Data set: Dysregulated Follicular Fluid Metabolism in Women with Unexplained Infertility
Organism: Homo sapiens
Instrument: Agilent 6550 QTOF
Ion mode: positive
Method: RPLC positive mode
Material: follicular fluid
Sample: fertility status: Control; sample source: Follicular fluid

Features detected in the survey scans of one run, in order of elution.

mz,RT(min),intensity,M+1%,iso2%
141.0892,0.63,6.4e2,-,-
189.0675,0.63,6.1e2,-,-
159.0661,0.63,5.9e2,-,-
177.1241,0.63,4.7e2,-,-
103.0525,0.63,4.7e2,-,-
254.8189,0.63,4.6e2,-,-
205.1172,0.63,4.1e2,-,-
161.0150,0.63,4.0e2,-,-
131.9796,0.63,3.8e2,-,-
169.1197,0.63,3.3e2,-,-
285.0542,0.63,3.2e2,-,-
149.9388,0.63,3.0e2,-,-
241.0443,0.64,5.2e2,-,-
185.1238,0.64,3.6e2,-,-
160.9708,0.64,3.6e2,-,-
454.8683,0.64,3.3e2,-,-
378.9354,0.64,2.8e2,-,-
146.0730,0.66,9.2e2,-,-
227.0745,0.66,5.8e2,-,-
234.0762,0.66,4.6e2,-,-
259.1103,0.72,4.3e2,-,-
230.1715,0.72,4.0e2,-,-
119.5486,0.74,7.1e2,-,-
219.0964,0.74,5.3e2,-,-
221.0756,0.74,4.9e2,-,-
268.0992,0.74,4.7e2,-,-
196.0663,0.74,4.1e2,-,-
434.8533,0.74,3.8e2,-,-
282.0790,0.78,3.9e2,-,-
357.0559,0.78,3.7e2,-,-
420.6540,0.78,3.7e2,-,-
540.5903,0.78,3.2e2,-,-
178.1193,0.78,3.1e2,-,-
158.1158,0.78,3.0e2,-,-
594.5294,0.78,2.8e2,-,-
195.1334,0.79,8.8e2,-,-
167.0680,0.79,8.0e2,-,-
129.0684,0.79,7.1e2,-,-
183.0989,0.79,6.4e2,-,-
206.0981,0.79,5.1e2,-,-
422.6770,0.79,4.4e2,-,-
302.8239,0.79,4.1e2,-,-
186.1460,0.79,3.5e2,-,-
153.0571,0.81,6.8e2,-,-
148.0939,0.81,5.2e2,-,-
211.0568,0.81,5.1e2,-,-
240.0234,0.81,5.0e2,-,-
225.1091,0.81,4.3e2,-,-
132.0628,0.81,4.2e2,-,-
128.9489,0.81,4.0e2,-,-
149.9969,0.81,3.6e2,-,-
250.0545,0.81,3.5e2,-,-
227.1969,0.81,3.5e2,-,-
300.8294,0.81,3.2e2,-,-
197.0284,0.83,1.1e3,-,-
145.0991,0.83,5.9e2,-,-
197.0758,0.83,5.1e2,-,-
178.1042,0.83,4.8e2,-,-
122.0944,0.83,3.7e2,-,-
282.2745,0.83,3.3e2,-,-
253.2122,0.83,2.8e2,-,-
166.0840,0.84,4.5e2,-,-
243.0796,0.84,4.1e2,-,-
190.1225,0.84,3.4e2,-,-
205.0819,0.84,3.4e2,-,-
238.0999,0.84,3.3e2,-,-
205.1186,0.84,2.9e2,-,-
130.0613,0.86,7.7e2,-,-
141.0993,0.86,4.7e2,-,-
249.1076,0.86,3.9e2,-,-
315.1084,0.86,3.2e2,-,-
195.0976,0.92,7.0e2,-,-
133.0627,0.92,5.4e2,-,-
208.1306,0.92,4.7e2,-,-
149.9418,0.92,4.7e2,-,-
223.0902,0.92,4.6e2,-,-
322.1925,0.93,2.7e3,-,-
136.5635,0.98,1.5e4,-,-
119.0477,0.98,1.4e4,12,-
235.0729,0.98,1.0e4,-,-
148.9428,0.98,9.2e3,-,-
141.9565,0.98,8.8e3,-,-
139.9857,0.98,7.2e3,-,-
217.0125,0.98,5.7e3,-,-
199.9977,0.98,4.9e3,-,-
128.9986,0.98,4.6e3,-,-
187.0035,0.98,4.4e3,-,-
246.0740,0.98,3.8e3,-,-
181.0795,0.98,3.4e3,-,-
206.9841,0.98,3.0e3,-,-
189.9687,0.98,2.8e3,-,-
189.0635,0.98,2.6e3,-,-
133.9689,0.98,2.5e3,-,-
150.9401,0.98,2.1e3,-,-
131.9276,0.98,2.1e3,-,-
169.0141,0.98,1.8e3,-,-
237.0673,0.98,1.5e3,-,-
133.9257,0.98,7.6e2,-,-
368.7132,1.04,3.6e3,-,-
190.8452,1.04,3.2e3,-,-
284.9060,1.09,1.2e4,-,-
197.0983,1.17,7.8e3,-,-
134.0169,1.17,4.3e3,-,-
217.0648,1.17,4.0e3,-,-
191.0733,1.17,4.0e3,-,-
132.9850,1.17,2.9e3,-,-
365.1006,1.17,2.9e3,-,-
226.0419,1.17,2.4e3,-,-
420.0427,1.21,1.4e4,-,-
298.1501,1.21,9.9e3,-,-
280.1245,1.21,9.6e3,-,-
178.0559,1.21,8.1e3,-,-
739.0735,1.21,6.9e3,-,-
776.9734,1.21,6.2e3,-,-
478.9949,1.21,6.0e3,-,-
356.9973,1.21,5.1e3,-,-
451.1144,1.21,4.5e3,-,-
351.0528,1.21,4.1e3,-,-
774.9760,1.21,4.0e3,-,-
778.9713,1.21,3.4e3,-,-
469.0340,1.21,3.3e3,-,-
194.0197,1.21,2.5e3,-,-
416.9528,1.21,2.3e3,-,-
414.9558,1.21,2.3e3,-,-
509.0729,1.21,2.2e3,-,-
402.9769,1.21,2.0e3,-,-
399.9847,1.21,1.4e3,-,-
797.2118,1.26,1.4e4,-,-
507.1816,1.26,1.3e4,28,-
110.0697,1.26,1.3e4,-,-
551.1447,1.26,1.1e4,25,-
719.0151,1.26,9.0e3,-,-
717.0184,1.26,8.2e3,-,-
617.0759,1.26,7.8e3,-,-
385.1704,1.26,7.3e3,-,-
265.0785,1.26,7.1e3,-,-
151.0453,1.26,6.5e3,-,-
529.1630,1.26,6.4e3,-,-
316.1322,1.26,6.3e3,-,-
385.2060,1.26,5.3e3,-,-
811.2216,1.26,4.4e3,-,-
663.0548,1.26,4.2e3,-,-
302.1158,1.26,4.1e3,-,-
729.1133,1.26,4.1e3,-,-
675.0348,1.26,4.0e3,-,-
293.1669,1.26,4.0e3,-,-
198.0822,1.26,3.9e3,-,-
721.0129,1.26,3.4e3,-,-
470.1246,1.26,2.8e3,-,-
281.0540,1.26,2.8e3,-,-
436.1407,1.26,2.5e3,-,-
350.1160,1.26,2.3e3,-,-
358.9947,1.26,2.0e3,-,-
435.1934,1.26,1.6e3,-,-
402.1424,1.26,1.6e3,-,-
160.0318,1.33,1.6e4,-,-
321.1264,1.33,1.5e4,17,-
175.0875,1.33,1.5e4,-,-
138.0508,1.33,1.2e4,-,-
145.1311,1.33,1.0e4,-,-
400.9790,1.33,9.9e3,-,-
129.0638,1.33,8.5e3,-,-
271.1104,1.33,7.7e3,-,-
227.1220,1.33,6.9e3,-,-
235.0668,1.33,6.8e3,-,-
227.0764,1.33,6.3e3,-,-
221.0918,1.33,6.1e3,-,-
150.1099,1.33,5.9e3,-,-
211.1275,1.33,5.2e3,-,-
351.2014,1.33,5.1e3,-,-
140.0662,1.33,4.8e3,-,-
258.1661,1.33,4.1e3,-,-
329.1525,1.33,4.0e3,-,-
282.1158,1.33,3.8e3,-,-
189.1314,1.33,3.7e3,-,-
290.0717,1.33,3.4e3,-,-
150.0741,1.33,3.1e3,-,-
376.9999,1.33,3.0e3,-,-
391.0524,1.33,2.9e3,-,-
369.2114,1.33,2.8e3,-,-
249.0572,1.33,2.8e3,-,-
595.0844,1.33,2.5e3,-,-
287.0945,1.33,1.9e3,-,-
244.1127,1.33,1.6e3,-,-
168.0600,1.33,1.6e3,-,-
143.1516,1.33,1.5e3,-,-
309.1618,1.33,1.3e3,-,-
170.0889,1.37,1.3e4,-,-
146.0897,1.37,1.2e4,-,-
147.0742,1.37,1.1e4,-,-
424.9955,1.37,1.1e4,-,-
641.1101,1.37,7.9e3,-,-
663.0915,1.37,7.2e3,-,-
121.0376,1.37,6.9e3,-,-
619.1278,1.37,6.8e3,-,-
276.1402,1.37,6.6e3,-,-
312.1907,1.37,6.5e3,-,-
157.0795,1.37,6.3e3,-,-
123.0528,1.37,5.9e3,-,-
685.0737,1.37,5.8e3,-,-
